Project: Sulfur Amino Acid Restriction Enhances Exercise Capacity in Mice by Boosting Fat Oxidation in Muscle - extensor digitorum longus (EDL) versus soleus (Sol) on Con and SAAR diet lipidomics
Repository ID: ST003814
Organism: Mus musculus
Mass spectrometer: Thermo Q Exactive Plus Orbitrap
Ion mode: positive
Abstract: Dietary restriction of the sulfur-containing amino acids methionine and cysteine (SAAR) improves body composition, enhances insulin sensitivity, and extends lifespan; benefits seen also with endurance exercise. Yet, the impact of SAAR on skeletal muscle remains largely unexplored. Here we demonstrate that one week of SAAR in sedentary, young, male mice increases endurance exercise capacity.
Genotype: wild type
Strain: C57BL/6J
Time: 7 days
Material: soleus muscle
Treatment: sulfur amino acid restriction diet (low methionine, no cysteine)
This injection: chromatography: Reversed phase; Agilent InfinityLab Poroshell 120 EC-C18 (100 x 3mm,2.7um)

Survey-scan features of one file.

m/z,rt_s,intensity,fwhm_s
458.274,403,1.0e6,74
398.326,403,8.5e5,14
327.195,403,5.9e5,7
780.474,403,5.0e5,42
316.211,403,4.6e5,6
308.206,403,4.5e5,6
696.380,404,1.8e6,68
645.309,404,1.7e6,27
251.127,404,1.3e6,14
316.248,404,1.3e6,11
694.400,404,1.0e6,64
604.369,404,9.1e5,95
618.348,404,6.2e5,72
676.390,404,5.7e5,54
706.400,404,5.5e5,60
585.331,404,4.9e5,8
356.279,404,4.8e5,20
812.428,404,4.3e5,24
616.463,404,4.2e5,10
384.237,404,4.1e5,13
632.364,404,4.1e5,45
320.206,406,2.1e6,10
622.343,406,1.9e6,72
339.252,406,1.7e6,14
770.416,406,1.5e6,54
369.227,406,1.3e6,47
412.341,406,1.2e6,13
592.332,406,1.1e6,75
329.174,406,1.1e6,17
678.369,406,1.1e6,67
380.227,406,9.9e5,11
814.443,406,8.4e5,38
384.310,406,5.6e5,11
817.419,406,4.3e5,31
974.517,406,4.1e5,14
595.352,406,3.9e5,15
844.453,407,1.1e6,40
456.295,407,1.1e6,32
768.401,407,1.0e6,38
624.323,407,9.1e5,20
